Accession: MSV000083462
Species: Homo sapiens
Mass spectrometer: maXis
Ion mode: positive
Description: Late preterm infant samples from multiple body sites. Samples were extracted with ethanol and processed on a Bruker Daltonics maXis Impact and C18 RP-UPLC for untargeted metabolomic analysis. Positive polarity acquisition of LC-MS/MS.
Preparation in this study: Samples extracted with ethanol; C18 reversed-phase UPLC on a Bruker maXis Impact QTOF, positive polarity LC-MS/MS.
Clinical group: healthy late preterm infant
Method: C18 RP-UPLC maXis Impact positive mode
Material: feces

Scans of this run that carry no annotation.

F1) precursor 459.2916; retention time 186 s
MZ  I(rel)
87.047  5
89.063  96
90.066  5
107.075  4
116.073  3
131.073  3
133.089  100
134.091  6
144.082  3
175.102  3
177.116  13
195.108  4
217.082  3
217.119  3
233.076  6
235.094  3
243.124  4
246.138  7
249.128  5
296.139  4
305.138  3
324.164  3

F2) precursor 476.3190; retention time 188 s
MZ  I(rel)
89.062  7
103.042  2
123.118  2
130.068  16
131.073  2
133.089  11
146.063  6
148.063  3
156.083  5
159.097  4
171.081  5
177.116  4
183.096  22
184.081  81
185.084  9
188.075  12
189.082  2
203.058  2
211.092  3
216.129  3
227.121  2
229.103  100
230.107  14
237.111  3
240.069  2
255.120  4
257.100  4
260.119  12
265.104  5
459.292  4

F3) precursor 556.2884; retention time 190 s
MZ  I(rel)
70.069  1
86.099  1
116.074  1
138.055  1
181.053  1
211.150  1
213.129  10
214.133  1
230.097  1
235.112  2
236.114  1
249.090  1
316.172  2
326.215  1
337.113  1
344.166  1
348.201  1
362.178  3
363.178  1
433.185  1
441.224  1
443.239  1
444.240  1
445.257  1
459.233  21
460.236  6
461.238  1
512.300  1
528.286  1
556.289  100

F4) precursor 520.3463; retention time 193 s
MZ  I(rel)
87.046  4
89.062  66
90.066  4
107.073  2
131.072  2
133.089  100
134.093  6
175.100  3
177.117  33
178.121  3
213.127  8
221.145  8
283.183  2
337.111  3
503.322  16
504.326  4

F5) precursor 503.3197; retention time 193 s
MZ  I(rel)
70.068  4
86.099  5
87.046  12
89.063  92
90.067  8
105.039  4
116.073  9
131.076  5
132.078  4
133.089  100
134.091  5
154.059  4
177.116  31
181.055  7
181.100  5
184.084  5
185.088  5
213.130  12
216.132  4
229.103  15
229.159  4
230.104  4
241.110  4
259.095  4
267.160  7
291.126  6
479.223  4
501.238  6
503.314  4

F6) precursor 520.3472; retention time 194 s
MZ  I(rel)
87.048  12
89.062  67
103.043  18
133.089  100
134.092  6
177.117  29
179.116  5
181.050  5
213.129  49
219.106  7
249.122  6
265.115  5
265.148  7
277.110  5
279.153  6
281.143  5
283.158  6
293.142  7
307.160  10
329.124  5
337.115  14
347.176  5
416.198  10
417.200  5
438.213  5
503.319  12

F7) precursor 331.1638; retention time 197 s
MZ  I(rel)
105.037  29
106.039  3
119.052  3
129.074  4
135.084  3
137.064  26
149.064  100
150.067  10
151.080  14
157.069  4
161.064  5
163.081  5
165.073  3
167.090  6
189.096  5
193.109  3
195.086  7
211.084  3
221.067  5
221.102  5
223.080  4
224.089  3
225.096  7
227.113  11
228.116  3
238.066  3
240.086  3
249.097  3
253.092  12
253.129  9
254.098  3
255.109  3
267.109  5
269.090  4
285.120  5
287.137  3

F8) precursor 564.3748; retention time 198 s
MZ  I(rel)
87.047  6
89.063  57
90.067  4
131.075  4
133.089  100
134.093  8
175.100  5
177.117  41
178.119  3
213.130  4
221.143  9
249.119  7
265.170  4
309.196  2
337.112  4
503.323  3
547.349  21
548.349  6
564.374  6

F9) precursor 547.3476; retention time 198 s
MZ  I(rel)
70.071  2
73.070  2
87.047  10
89.063  82
90.066  3
117.093  2
131.074  5
133.089  100
134.094  7
151.042  5
175.104  3
177.117  33
178.125  3
181.054  4
181.090  3
205.055  3
213.130  28
214.138  3
215.144  3
221.143  4
222.148  3
233.086  5
249.122  4
281.131  3
283.181  2
293.141  3
307.164  4
325.098  2
331.169  2
337.113  41
338.115  9
383.162  2
545.215  16

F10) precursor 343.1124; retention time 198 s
MZ  I(rel)
81.073  6
84.083  9
86.099  4
95.053  3
98.980  4
99.047  3
105.036  68
106.039  5
115.040  7
123.051  3
123.121  14
125.066  3
130.126  73
131.130  4
137.065  8
139.075  3
140.050  13
140.146  9
149.025  3
153.058  9
155.073  6
156.142  10
161.065  4
163.080  72
164.081  4
171.071  3
175.079  3
181.054  100
182.061  6
182.156  5
185.171  4
199.068  3
212.208  3
225.116  3
249.124  7
341.206  10

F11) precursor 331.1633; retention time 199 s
MZ  I(rel)
105.037  24
137.066  3
149.064  100
150.067  10
151.078  3

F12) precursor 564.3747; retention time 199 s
MZ  I(rel)
87.048  8
89.062  75
90.065  5
107.073  3
117.092  3
131.074  4
133.060  3
133.090  100
134.093  10
175.102  5
177.117  39
178.119  4
181.057  3
213.129  10
221.144  6
239.158  3
249.121  10
251.133  3
263.087  3
265.156  2
267.164  2
283.162  3
287.120  3
307.129  3
307.160  12
309.176  3
319.118  7
323.156  3
337.113  18
338.121  3
353.201  2
365.143  7
366.149  3
547.349  21
548.352  10
564.379  6

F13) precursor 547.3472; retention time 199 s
MZ  I(rel)
70.067  6
87.045  4
89.064  43
120.084  5
133.090  49
134.092  4
136.078  6
147.088  5
153.059  5
175.100  4
177.118  12
181.055  8
207.073  6
209.097  5
213.129  64
215.144  12
221.138  5
233.083  16
265.151  5
267.165  13
275.108  4
275.135  5
283.159  6
285.137  12
286.143  6
287.134  6
293.143  6
303.097  5
305.144  6
307.161  9
319.115  13
337.115  100
338.117  27
458.244  5
545.211  9
545.273  5

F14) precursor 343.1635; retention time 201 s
MZ  I(rel)
77.043  3
85.031  3
93.072  4
105.037  100
106.040  10
109.066  4
111.045  4
125.068  3
130.126  10
137.061  15
139.078  4
140.050  9
142.127  4
151.081  5
163.080  98
164.083  8
167.077  4
170.069  3
171.069  5
172.137  5
175.083  3
177.014  3
177.096  16
181.054  42
182.059  4
219.106  4
227.093  3
341.165  3
341.202  7

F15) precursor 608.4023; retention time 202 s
MZ  I(rel)
87.047  5
89.062  53
131.073  7
133.089  100
134.093  7
175.102  7
177.117  45
178.120  3
181.054  3
213.129  2
221.145  9
265.171  5
267.164  17
268.170  2
293.144  5
309.200  3
337.114  4
365.148  5
591.375  21
592.379  8
593.382  2
608.399  9

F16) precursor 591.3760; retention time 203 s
MZ  I(rel)
87.049  6
89.062  68
90.066  3
107.073  3
116.073  2
117.098  2
131.078  4
133.089  100
134.094  4
167.074  3
177.117  38
213.131  7
221.144  4
251.130  2
265.173  4
267.165  3
275.095  4
275.133  6
279.125  5
281.145  3
333.142  3
337.114  13
338.115  3
349.170  3
351.183  2
365.147  4
495.226  2
513.241  3
591.369  3

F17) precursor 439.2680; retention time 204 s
MZ  I(rel)
70.068  8
72.084  20
84.047  2
86.099  7
116.074  100
117.077  6
129.069  7
197.134  47
198.137  6
215.145  11
225.129  7

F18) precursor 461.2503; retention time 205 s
MZ  I(rel)
70.067  2
116.074  7
121.069  2
138.057  12
140.069  2
201.131  2
217.130  1
219.118  7
220.122  2
225.127  1
237.129  4
246.128  18
247.130  3
260.140  1
263.092  1
265.124  9
267.165  1
301.114  2
316.141  1
318.141  1
318.188  6
319.122  1
319.192  2
346.183  12
347.184  2
350.207  1
364.195  30
365.195  8
384.190  2
402.204  1
433.248  1
434.263  1
451.234  4
459.230  2
461.250  100

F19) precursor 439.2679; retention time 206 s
MZ  I(rel)
70.068  5
72.083  29
84.047  3
86.100  9
116.074  100
117.076  7
129.070  7
197.135  50
198.137  6
211.145  2
213.131  4
215.146  8
225.130  6

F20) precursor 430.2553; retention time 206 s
MZ  I(rel)
81.073  3
84.084  2
99.047  5
102.095  6
115.043  11
123.121  19
124.124  2
159.070  35
176.096  3
216.129  100
217.132  12
242.146  5
298.208  2
430.256  10

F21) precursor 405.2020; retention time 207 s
MZ  I(rel)
106.043  2
107.053  3
121.068  3
123.047  4
131.053  4
133.068  6
137.063  2
149.064  4
151.080  4
158.067  2
161.064  8
163.079  8
163.129  2
167.075  100
168.078  12
175.081  3
181.091  4
187.078  4
193.091  14
207.106  2
219.107  4
233.124  2
405.203  2

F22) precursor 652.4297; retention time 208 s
MZ  I(rel)
87.047  5
89.063  38
90.066  3
131.075  4
133.090  82
134.094  6
175.103  4
177.117  38
178.122  2
221.145  7
265.172  4
309.196  2
337.115  100
338.116  20
339.121  2
353.226  2
635.403  21
636.407  6
652.429  10

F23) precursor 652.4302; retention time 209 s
MZ  I(rel)
89.063  14
133.090  27
177.118  9
307.162  4
337.114  100
338.117  21
339.120  4
635.406  4
652.431  3

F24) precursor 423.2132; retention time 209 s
MZ  I(rel)
103.058  2
107.053  3
121.066  3
123.047  3
129.072  2
131.052  4
137.067  3
161.064  7
162.982  3
163.080  8
167.075  100
168.078  11
175.081  3
180.994  4
181.090  4
187.078  3
190.100  2
193.091  13
194.094  2
201.097  3
205.096  3
219.109  4
233.127  2
421.192  2
421.234  3
423.216  3

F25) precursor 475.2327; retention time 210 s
MZ  I(rel)
116.074  6
130.069  18
144.085  4
158.104  5
159.098  5
181.052  4
183.097  24
184.080  60
185.090  12
185.131  5
188.078  14
213.129  13
229.104  100
230.107  24
255.121  9
257.096  9
263.087  4
267.093  4
283.119  5
301.153  4
342.192  4
359.173  5
473.247  6

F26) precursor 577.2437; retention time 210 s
MZ  I(rel)
123.048  5
137.065  5
149.062  5
151.043  45
167.074  10
169.057  7
205.092  5
213.128  18
233.129  8
261.115  11
263.089  5
263.135  9
265.148  36
267.165  18
270.071  6
305.144  8
307.161  10
337.112  71
338.114  9
365.149  25
366.144  6
401.168  11
572.255  10
575.231  14
577.245  100

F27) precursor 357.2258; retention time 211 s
MZ  I(rel)
81.073  7
84.084  16
86.099  14
95.091  6
98.101  7
99.045  10
102.093  13
105.036  52
115.043  6
123.121  23
137.065  7
139.080  6
143.098  20
145.054  28
155.114  6
159.071  26
161.105  8
163.080  100
164.085  7
176.096  7
181.088  8
189.048  6
189.095  6
202.113  46
216.128  44
217.133  7
227.066  10
233.073  6
235.104  6
245.075  7
263.084  12
273.135  6
277.105  7
337.184  13
355.220  10
355.286  7

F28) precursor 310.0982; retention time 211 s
MZ  I(rel)
95.050  19
95.089  19
105.041  22
109.070  21
129.073  23
133.068  22
145.105  33
147.124  23
149.063  37
149.105  24
151.041  18
163.117  29
167.073  24
183.041  18
227.064  57
233.162  20
245.077  100
249.150  22
263.086  46
291.165  45
292.171  22
293.152  21
294.183  28
307.162  20
308.164  52

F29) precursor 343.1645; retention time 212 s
MZ  I(rel)
73.033  3
89.064  7
91.057  3
95.051  4
105.037  100
106.038  5
111.083  3
119.089  4
120.083  3
121.067  3
131.051  3
133.091  3
135.050  4
135.084  3
137.062  9
140.146  3
151.045  4
151.076  3
155.111  3
162.071  3
163.080  100
164.085  9
177.096  13
181.054  8
183.107  3
195.106  3
200.113  3
245.075  8
254.180  3
263.094  5
341.164  12
341.201  7

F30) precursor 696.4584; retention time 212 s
MZ  I(rel)
87.047  7
89.063  47
90.066  4
131.074  5
133.090  100
134.094  7
175.102  5
177.117  44
178.121  3
219.127  2
221.144  13
263.091  4
265.169  5
283.181  2
309.198  5
325.142  3
337.112  2
341.138  3
353.226  2
415.170  3
509.216  3
511.235  10
513.252  6
549.170  5
679.433  18
680.428  7
696.458  17

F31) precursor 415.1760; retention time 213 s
MZ  I(rel)
171.038  3
189.048  6
209.055  4
227.066  28
245.077  93
246.081  7
263.087  100
264.093  11
265.091  3
281.098  6
415.176  8

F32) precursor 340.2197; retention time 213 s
MZ  I(rel)
89.062  12
99.045  6
105.037  100
105.074  10
119.091  7
125.100  6
131.089  6
137.103  6
140.148  9
147.046  7
149.063  7
149.100  5
153.095  6
163.080  79
181.053  13
245.073  7
263.085  14
267.169  7
338.117  14

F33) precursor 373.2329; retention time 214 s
MZ  I(rel)
85.032  5
95.089  15
97.106  4
107.089  15
109.068  11
109.104  71
110.107  5
111.083  4
119.089  24
121.106  8
123.085  15
123.120  10
125.099  5
133.104  25
135.121  100
136.125  9
137.099  27
139.116  6
145.054  4
147.050  7
149.064  8
149.136  15
151.116  16
151.153  29
152.156  4
153.132  10
161.065  6
165.168  10
175.153  47
176.157  6
179.076  12
193.164  73
194.168  12
211.176  74
212.178  9
263.086  4

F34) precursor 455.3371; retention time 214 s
MZ  I(rel)
70.067  3
86.100  54
87.103  4
116.074  30
137.065  3
149.064  3
155.076  2
177.058  3
181.055  3
199.186  100
200.190  10
208.078  2
209.085  4
219.026  2
227.145  5
227.181  60
228.183  7
229.161  21
230.168  4
232.076  3
237.037  3
245.077  4
263.087  6
264.090  2
265.149  5
276.204  4
340.265  3
411.184  2
429.193  3
453.260  14
453.294  8

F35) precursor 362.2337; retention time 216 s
MZ  I(rel)
73.031  8
87.048  6
89.063  39
90.067  6
102.072  8
105.037  100
106.039  12
107.074  5
107.088  7
121.068  5
124.082  6
133.089  24
137.064  25
141.094  8
151.085  6
154.126  6
163.080  95
164.084  16
165.090  8
167.076  6
170.065  19
171.075  7
177.116  6
193.124  6
215.026  7
245.083  7
347.197  5

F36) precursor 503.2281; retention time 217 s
MZ  I(rel)
130.069  11
146.065  2
156.086  5
159.095  3
183.097  17
184.081  56
185.084  7
185.111  2
188.076  7
199.113  4
229.104  100
230.107  17
231.115  3
255.156  2
257.100  5
283.155  3
328.175  4

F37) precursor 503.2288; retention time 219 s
MZ  I(rel)
130.069  10
156.088  2
159.096  3
183.097  20
184.081  55
185.084  11
185.113  2
188.077  9
229.104  100
230.108  14
255.158  2
257.100  6
265.144  3
283.151  4
328.178  3

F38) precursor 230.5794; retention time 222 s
MZ  I(rel)
77.042  7
95.052  10
100.995  2
105.037  100
106.041  10
117.006  2
119.006  2
137.017  2
145.022  3
149.065  47
150.068  8
160.997  11
163.033  5
179.008  28
181.044  2
197.019  52
198.023  6
215.030  74
216.033  5

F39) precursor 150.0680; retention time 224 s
MZ  I(rel)
77.042  24
95.053  33
105.038  100
106.042  8

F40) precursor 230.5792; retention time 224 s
MZ  I(rel)
77.042  7
95.052  11
105.038  100
106.041  9
145.022  2
149.065  52
150.068  8
160.996  11
163.033  5
179.008  24
180.012  2
181.044  4
197.018  42
198.023  4
215.030  68
216.033  6
219.024  2
